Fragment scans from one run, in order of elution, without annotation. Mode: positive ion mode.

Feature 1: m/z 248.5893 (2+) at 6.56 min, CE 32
248.589 100
187.074 62
84.960 43
212.579 35
203.575 28
70.065 28
243.031 22
205.073 17
234.954 17
169.062 16

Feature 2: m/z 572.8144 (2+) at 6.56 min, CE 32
86.096 100
84.045 52
903.479 45
242.150 45
131.118 44
129.102 37
110.071 29
332.193 22
225.123 20
231.097 18

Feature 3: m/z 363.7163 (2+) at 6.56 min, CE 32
116.071 100
484.325 54
385.255 49
132.077 48
70.065 46
87.055 35
346.689 34
346.197 27
84.044 26
86.097 26

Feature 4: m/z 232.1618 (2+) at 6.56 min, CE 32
183.912 100
188.117 96
85.028 83
214.151 67
223.156 60
174.120 59
84.081 58
217.954 49
143.071 45
55.055 38

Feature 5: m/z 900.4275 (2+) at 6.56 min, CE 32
900.422 100
402.178 17
209.140 10
842.427 9
590.339 8
237.131 8
1299.617 7
891.417 7
768.374 7
136.075 6

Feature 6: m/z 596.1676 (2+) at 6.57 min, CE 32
596.167 100
84.044 30
86.096 19
1169.359 19
110.072 19
1170.332 13
201.124 12
101.071 11
126.055 9
274.091 7

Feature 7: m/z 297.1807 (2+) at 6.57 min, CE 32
299.062 100
281.051 21
283.030 17
300.063 9
226.650 8
265.019 6
87.055 4
258.658 4
99.080 4
81.070 3

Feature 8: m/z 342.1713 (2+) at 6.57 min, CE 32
201.123 100
74.060 74
116.070 71
86.096 66
156.075 60
199.182 58
582.374 45
481.326 44
227.173 42
110.072 29

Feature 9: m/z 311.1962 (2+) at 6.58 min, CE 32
311.197 100
288.194 84
265.191 41
256.186 36
288.695 24
279.189 23
110.071 16
256.685 13
265.693 11
279.688 11

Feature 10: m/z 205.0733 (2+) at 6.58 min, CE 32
190.996 100
172.986 31
177.956 28
191.971 28
84.044 22
145.966 19
127.956 14
187.002 14
159.946 11
149.023 10

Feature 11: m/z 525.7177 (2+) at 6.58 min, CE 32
110.072 100
84.044 51
361.649 50
397.167 47
405.682 42
195.081 32
241.081 30
962.371 29
361.156 25
187.071 25

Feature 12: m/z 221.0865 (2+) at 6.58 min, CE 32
205.074 100
84.044 76
214.078 33
299.094 19
205.573 19
86.097 13
316.119 10
298.110 10
168.566 10
177.570 10

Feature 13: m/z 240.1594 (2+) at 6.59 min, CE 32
84.044 100
129.066 83
195.077 13
223.071 9
212.103 6
167.082 6
226.047 4
181.918 3

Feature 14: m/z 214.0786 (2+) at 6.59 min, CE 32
183.912 100
201.924 35
203.938 20
168.925 16
205.074 16
217.954 15
84.044 14
85.028 13
186.934 11
185.928 10

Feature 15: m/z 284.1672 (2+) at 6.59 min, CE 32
60.045 100
302.779 78
257.150 69
188.070 67
110.071 64
266.159 61
286.011 54
238.880 52
81.070 51
302.059 49

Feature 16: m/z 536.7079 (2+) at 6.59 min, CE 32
536.711 100
110.071 73
84.044 53
86.096 36
136.076 35
416.674 21
102.055 20
201.123 20
120.081 19
84.081 18

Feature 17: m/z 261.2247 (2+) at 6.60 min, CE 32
252.711 100
261.226 66
203.106 44
112.112 36
174.972 34
81.070 23
84.081 22
58.066 22
143.086 20
253.214 20

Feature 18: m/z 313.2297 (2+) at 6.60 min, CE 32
299.061 100
281.049 21
91.054 19
149.024 14
261.076 12
283.033 8
300.064 8
129.140 7
120.081 7
263.046 6

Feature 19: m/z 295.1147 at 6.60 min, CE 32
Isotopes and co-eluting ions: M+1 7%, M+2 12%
150.078 100
295.112 6

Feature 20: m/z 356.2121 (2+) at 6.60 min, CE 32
74.060 100
481.327 88
610.371 60
84.044 57
203.102 43
356.212 37
436.307 28
56.050 21
482.334 18
611.370 17

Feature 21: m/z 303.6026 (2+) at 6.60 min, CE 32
303.603 100
196.573 48
266.087 47
210.571 43
252.090 41
248.087 16
275.093 16
219.576 13
266.590 10
252.588 10

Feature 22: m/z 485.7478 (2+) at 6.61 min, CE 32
201.124 100
110.072 98
133.061 56
84.044 53
86.096 45
129.102 37
156.078 33
88.039 31
84.081 28
87.055 23

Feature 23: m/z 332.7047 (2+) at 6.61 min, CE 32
314.694 100
312.177 99
323.698 65
175.119 49
315.197 49
281.183 32
324.200 26
305.691 24
110.072 23
332.702 22

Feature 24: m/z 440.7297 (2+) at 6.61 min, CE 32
227.139 100
110.071 86
418.735 56
86.097 43
112.112 38
582.340 26
419.237 23
284.172 20
209.129 18
114.055 17

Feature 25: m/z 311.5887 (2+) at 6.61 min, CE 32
260.076 100
288.192 46
84.045 37
260.576 26
261.044 25
293.033 21
265.191 19
120.081 19
204.560 17
274.073 13

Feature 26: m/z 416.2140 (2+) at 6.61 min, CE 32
187.108 100
72.081 51
403.231 37
215.103 26
617.321 25
110.072 21
518.255 20
404.219 13
274.186 12
86.097 12

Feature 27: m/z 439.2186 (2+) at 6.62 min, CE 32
110.072 100
88.040 63
84.045 56
133.062 53
129.103 42
156.077 40
159.048 40
84.081 37
215.432 35
305.948 33

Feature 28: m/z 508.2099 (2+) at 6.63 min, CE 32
201.123 100
110.071 33
120.066 26
86.096 23
130.066 17
253.093 16
787.303 13
156.102 12
482.162 12
229.118 11

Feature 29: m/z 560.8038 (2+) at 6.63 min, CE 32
215.139 100
86.097 83
243.136 75
666.321 49
129.102 39
136.076 34
765.391 24
356.218 24
338.208 23
503.253 21

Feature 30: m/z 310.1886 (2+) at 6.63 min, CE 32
310.189 100
287.186 89
255.178 29
264.184 28
278.181 27
287.687 25
110.072 18
301.183 12
255.678 11
278.680 11

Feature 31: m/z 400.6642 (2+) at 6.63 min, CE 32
86.097 100
110.072 37
687.245 15
253.093 14
400.663 9
368.120 8
483.149 8
69.070 7
688.237 5
302.809 4

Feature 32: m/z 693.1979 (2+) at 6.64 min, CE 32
1363.375 100
1364.374 65
110.072 50
129.103 44
1345.423 22
120.081 21
136.075 13
648.070 11
688.336 10
223.107 9

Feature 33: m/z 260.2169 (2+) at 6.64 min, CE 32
85.028 100
201.112 26
201.660 9
60.081 8
99.081 6
251.703 4
144.102 4
112.112 3
213.960 3

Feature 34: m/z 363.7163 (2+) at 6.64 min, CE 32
116.071 100
84.080 82
70.065 76
86.096 62
484.325 60
132.077 47
385.257 46
239.151 46
319.237 45
87.055 44

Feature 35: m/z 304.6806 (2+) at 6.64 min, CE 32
130.050 100
84.044 62
218.868 51
81.070 48
84.081 43
295.674 41
99.081 36
296.181 31
220.886 29
259.142 27

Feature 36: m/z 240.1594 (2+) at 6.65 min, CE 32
222.150 100
200.154 50
231.156 29
222.652 29
84.081 25
81.070 24
181.916 18
166.105 16
144.109 13
200.656 13

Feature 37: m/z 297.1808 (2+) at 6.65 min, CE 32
299.062 100
281.051 20
283.030 18
265.021 7
300.062 7
73.047 4
226.650 4
99.081 3
81.070 3

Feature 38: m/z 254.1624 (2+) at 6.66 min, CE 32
81.070 100
114.103 93
99.080 61
245.158 46
288.196 38
236.152 37
347.245 26
254.160 20
72.081 14
214.157 13

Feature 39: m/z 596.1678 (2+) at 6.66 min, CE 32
596.167 100
1169.359 21
1170.329 13
86.097 6
136.076 6
84.045 5
110.071 5
129.102 3
239.151 3
182.081 3

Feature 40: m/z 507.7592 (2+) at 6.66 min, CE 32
332.193 100
102.055 95
129.102 86
201.124 85
110.072 75
431.262 66
84.045 54
241.082 52
471.171 51
86.096 45

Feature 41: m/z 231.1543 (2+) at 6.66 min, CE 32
222.149 100
200.153 71
84.081 43
144.110 32
222.649 28
217.036 28
173.111 27
166.106 25
81.070 20
86.097 19

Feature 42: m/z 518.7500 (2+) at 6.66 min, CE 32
518.751 100
84.081 27
110.071 26
120.081 24
129.103 19
102.055 11
84.044 11
86.096 9
112.112 9
201.125 8

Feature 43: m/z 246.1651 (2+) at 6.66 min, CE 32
183.912 100
217.954 45
237.159 45
213.959 37
199.944 34
201.923 26
231.969 22
246.168 18
203.939 16
185.928 15

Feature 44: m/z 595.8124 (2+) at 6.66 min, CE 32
1169.348 100
136.076 81
86.097 70
235.145 44
84.045 42
110.072 37
129.102 27
1170.271 21
84.081 20
937.978 18

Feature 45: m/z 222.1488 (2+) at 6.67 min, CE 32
225.043 100
227.023 11
207.034 7
222.153 6
147.044 4

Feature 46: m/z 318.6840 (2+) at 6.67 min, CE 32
110.071 100
300.691 99
309.695 54
284.171 43
156.077 36
84.081 30
301.192 29
291.675 29
310.194 27
266.163 23

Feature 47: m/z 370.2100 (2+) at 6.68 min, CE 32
84.045 100
81.070 23
147.116 23
195.077 22
463.298 22
110.072 18
54.662 16
134.099 15

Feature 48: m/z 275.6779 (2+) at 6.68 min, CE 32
234.149 100
84.081 87
243.154 72
95.086 60
257.184 47
260.902 33
243.656 29
234.649 24
130.086 23
266.154 20

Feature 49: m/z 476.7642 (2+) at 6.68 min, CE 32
86.096 100
156.077 50
110.072 22
476.764 21
171.112 21
839.442 15
269.160 11
143.118 10
101.071 9
782.409 8

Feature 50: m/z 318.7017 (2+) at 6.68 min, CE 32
110.071 100
300.691 98
309.695 62
284.171 44
84.081 37
156.077 35
301.194 34
266.161 32
291.683 27
310.195 26

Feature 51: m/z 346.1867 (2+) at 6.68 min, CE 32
156.077 100
110.071 72
315.195 62
267.110 47
319.662 45
221.104 39
249.099 38
310.658 37
297.185 34
341.158 32

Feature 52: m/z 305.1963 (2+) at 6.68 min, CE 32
130.050 100
84.044 62
81.070 53
218.870 42
99.080 40
84.081 24
220.884 22
287.678 21
273.681 19
417.310 19

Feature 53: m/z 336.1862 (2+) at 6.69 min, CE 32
262.063 100
304.180 96
110.072 92
327.181 83
156.077 72
86.096 54
123.044 51
281.177 51
327.686 31
272.172 30

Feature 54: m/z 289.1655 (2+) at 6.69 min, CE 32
81.070 100
99.081 75
272.622 62
70.065 52
242.929 51
461.238 44
215.630 37
102.947 32
422.393 31
84.626 27

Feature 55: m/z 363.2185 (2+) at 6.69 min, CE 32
84.081 100
319.239 72
86.097 71
234.150 63
84.045 57
216.137 42
70.065 41
72.081 38
282.191 32
54.128 28

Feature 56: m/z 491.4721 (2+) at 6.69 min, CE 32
447.302 100
110.072 94
84.081 82
86.096 78
201.124 75
129.102 64
70.065 50
482.759 49
84.045 38
331.221 33

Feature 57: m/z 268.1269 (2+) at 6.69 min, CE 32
236.122 100
84.081 95
259.123 91
235.674 71
250.115 60
136.077 50
259.625 43
258.675 41
112.112 38
200.631 32

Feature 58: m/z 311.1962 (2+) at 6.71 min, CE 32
311.197 100
288.194 79
265.191 34
256.186 32
279.188 25
288.695 24
110.071 15
256.685 12
302.190 11
265.692 10

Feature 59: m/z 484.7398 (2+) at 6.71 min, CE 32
133.061 100
84.044 63
136.076 38
527.289 29
545.297 26
195.087 26
87.055 26
110.072 23
836.421 22
499.288 20

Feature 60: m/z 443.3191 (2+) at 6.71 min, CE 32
535.424 100
112.112 71
315.196 62
268.214 60
129.139 46
297.186 41
517.406 38
81.070 37
84.081 36
434.315 34

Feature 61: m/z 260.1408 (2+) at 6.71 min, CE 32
85.028 100
201.112 29
60.081 10
99.081 6
144.102 4

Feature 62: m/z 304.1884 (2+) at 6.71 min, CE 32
130.050 100
81.070 74
99.080 51
84.045 37
218.869 31
280.676 30
415.297 24
84.081 22
433.309 22
272.168 21

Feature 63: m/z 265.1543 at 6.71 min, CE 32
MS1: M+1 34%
220.997 100
202.986 90
110.071 85
232.999 70
251.009 66
213.099 61
84.960 51
156.078 44
215.793 36
195.086 31

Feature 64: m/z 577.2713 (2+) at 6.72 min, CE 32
120.081 100
110.072 88
129.102 50
84.045 44
86.096 34
84.081 31
136.076 20
101.071 18
422.328 18
604.814 15

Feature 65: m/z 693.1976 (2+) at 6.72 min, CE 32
110.072 100
129.102 85
1363.393 49
120.081 43
1364.412 32
625.624 30
689.067 29
937.398 28
625.293 27
201.124 23

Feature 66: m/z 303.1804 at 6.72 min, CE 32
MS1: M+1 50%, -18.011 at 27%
110.072 100
280.179 89
84.082 80
288.929 78
263.138 68
294.134 66
240.156 65
270.918 62
249.164 58
81.070 49

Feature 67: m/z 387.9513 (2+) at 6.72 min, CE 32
120.081 100
110.071 74
84.081 20
70.065 17
462.591 14
72.081 14
286.153 13
84.045 13
378.212 12
136.077 10

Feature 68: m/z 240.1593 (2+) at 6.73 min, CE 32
222.149 100
200.154 43
231.154 29
222.651 23
84.081 18
173.114 13
144.109 12
81.070 11
199.147 11
166.105 11

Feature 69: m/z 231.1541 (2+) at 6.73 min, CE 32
222.149 100
200.154 73
84.081 45
144.110 29
222.650 26
217.034 26
166.104 25
173.113 22
81.070 20
55.055 19

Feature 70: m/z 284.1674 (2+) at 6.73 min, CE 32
243.154 100
234.149 97
95.086 49
243.654 32
84.081 28
234.650 28
252.158 27
266.156 26
275.162 22
257.152 18

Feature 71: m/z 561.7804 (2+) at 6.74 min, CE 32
561.782 100
212.140 69
110.071 44
156.077 38
240.134 38
883.426 34
669.331 28
113.071 22
532.265 19
784.356 18

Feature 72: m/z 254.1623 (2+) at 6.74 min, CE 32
236.152 100
114.103 59
245.158 54
81.070 53
214.158 39
99.081 37
223.162 32
167.118 28
288.193 23
236.654 22

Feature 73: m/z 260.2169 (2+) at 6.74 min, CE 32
85.029 100
201.112 30
60.081 9
99.080 5
201.659 5
144.102 4

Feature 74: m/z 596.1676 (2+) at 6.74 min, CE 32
596.166 100
136.076 26
1169.354 20
1170.333 16
110.072 14
84.044 13
86.096 13
147.077 7
102.055 7
129.103 5

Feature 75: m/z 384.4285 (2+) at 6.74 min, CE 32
368.414 100
368.917 65
84.045 62
110.071 47
202.875 41
294.961 41
156.078 36
218.868 36
220.885 32
459.885 30

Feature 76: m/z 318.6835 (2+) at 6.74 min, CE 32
309.678 100
318.684 78
292.160 44
110.072 34
267.108 32
249.100 30
310.181 30
156.078 28
218.869 25
289.217 22

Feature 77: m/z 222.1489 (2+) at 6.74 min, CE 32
225.043 100
227.022 10
207.032 7

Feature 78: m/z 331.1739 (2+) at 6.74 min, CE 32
72.081 100
110.071 36
90.055 31
308.694 27
203.105 27
231.097 25
55.055 20
585.922 20
313.273 20
81.798 20

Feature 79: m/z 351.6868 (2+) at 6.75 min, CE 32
133.061 100
72.081 60
86.097 34
259.093 32
372.176 20
87.056 19
354.168 17
88.039 11
471.248 10
231.098 10

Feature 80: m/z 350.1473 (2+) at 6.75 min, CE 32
328.133 100
292.618 33
328.643 22
291.118 20
336.925 20
84.045 18
531.086 18
314.632 17
344.190 17
188.672 16

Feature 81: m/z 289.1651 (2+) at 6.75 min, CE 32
289.163 100
84.081 5
81.070 5
280.173 3
134.044 3
99.080 3
242.931 3
272.622 3
88.039 3
271.160 2

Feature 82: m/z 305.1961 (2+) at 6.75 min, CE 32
130.050 100
81.070 69
218.868 58
84.044 53
99.081 52
220.883 29
493.291 22
84.081 20
259.143 18
202.873 18

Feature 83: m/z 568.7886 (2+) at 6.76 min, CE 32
568.789 100
212.139 69
897.442 40
240.134 40
156.077 38
110.071 36
113.071 22
798.373 22
898.447 13
669.328 12

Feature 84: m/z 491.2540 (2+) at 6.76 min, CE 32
447.304 100
110.071 58
331.220 48
227.139 40
86.096 37
330.218 26
469.259 25
84.044 25
201.124 23
129.102 17

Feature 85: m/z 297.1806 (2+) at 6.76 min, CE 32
299.062 100
281.051 22
283.030 17
300.062 7
265.019 6
81.070 5
226.649 4
99.080 3
267.000 3

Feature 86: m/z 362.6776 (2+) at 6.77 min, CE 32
249.123 100
120.081 95
130.050 21
86.096 21
243.134 19
250.126 11
121.084 5

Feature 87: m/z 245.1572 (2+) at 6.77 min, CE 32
236.153 100
120.081 67
70.065 55
183.912 46
214.158 44
113.035 27
217.954 26
158.113 25
236.655 24
199.943 20

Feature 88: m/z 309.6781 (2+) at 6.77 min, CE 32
110.071 100
309.679 95
300.157 91
286.674 54
130.051 52
156.078 44
208.884 30
81.070 26
227.640 23
218.869 22

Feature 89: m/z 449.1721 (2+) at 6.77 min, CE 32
110.072 100
201.124 99
72.081 53
156.077 33
86.097 28
229.119 18
304.108 17
70.065 16
669.261 15
322.117 15

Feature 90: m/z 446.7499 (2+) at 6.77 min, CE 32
330.218 100
292.165 67
70.065 57
243.639 50
389.216 27
213.123 25
110.072 17
331.220 15
195.114 15
181.116 14

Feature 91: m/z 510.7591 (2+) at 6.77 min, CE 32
438.733 100
416.262 80
110.071 61
632.339 55
217.134 50
261.060 43
86.096 35
439.231 33
84.044 33
779.408 30

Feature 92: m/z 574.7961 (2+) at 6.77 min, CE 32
110.071 100
136.075 62
86.096 58
84.045 58
129.102 32
565.788 29
84.081 26
574.788 25
566.280 22
120.081 17

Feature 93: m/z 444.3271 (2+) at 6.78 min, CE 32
537.439 100
112.112 83
315.195 61
110.072 50
84.081 42
269.225 40
129.139 40
297.183 37
81.070 33
435.323 31

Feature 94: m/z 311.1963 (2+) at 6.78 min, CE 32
288.194 100
296.916 75
265.190 53
110.072 47
284.882 47
218.869 45
256.189 42
287.701 40
301.686 39
348.293 34

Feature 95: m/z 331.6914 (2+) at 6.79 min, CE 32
72.081 100
85.028 75
110.071 67
171.102 56
189.112 40
237.134 29
125.096 28
312.167 28
213.098 26
273.134 25

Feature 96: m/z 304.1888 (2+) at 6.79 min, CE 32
304.189 100
281.186 66
249.178 50
272.180 33
258.184 27
281.689 21
295.183 18
110.072 17
249.677 16
130.051 13

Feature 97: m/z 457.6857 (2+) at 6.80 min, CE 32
201.123 100
110.071 33
86.096 25
686.253 14
156.102 13
253.093 13
88.039 11
141.102 9
229.118 8
202.126 6

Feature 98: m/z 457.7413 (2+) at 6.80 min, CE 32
201.123 100
110.071 31
86.096 25
686.253 14
253.093 13
156.102 13
88.039 11
141.102 9
229.118 8
202.126 7

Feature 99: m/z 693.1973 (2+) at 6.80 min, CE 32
110.071 100
1363.406 76
129.102 58
1364.427 40
120.081 34
201.121 24
101.070 17
817.400 16
686.679 15
136.075 15

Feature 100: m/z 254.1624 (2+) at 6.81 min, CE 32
236.152 100
245.157 54
214.157 36
114.103 36
223.162 34
81.070 33
236.653 23
99.080 23
167.118 21
158.113 21

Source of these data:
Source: Homo sapiens
Instrument: Thermo Q Exactive HF-X Orbitrap
Preparation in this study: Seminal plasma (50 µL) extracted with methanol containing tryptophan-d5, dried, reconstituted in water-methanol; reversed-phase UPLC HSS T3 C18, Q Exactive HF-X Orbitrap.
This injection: birth outcome: Not-live birth; clinical group: normal semen quality; material: seminal plasma; chromatography: Reversed phase; Acquity UPLC HSS T3 C18 (100 x 2.1mm, 1.8um)
Dataset: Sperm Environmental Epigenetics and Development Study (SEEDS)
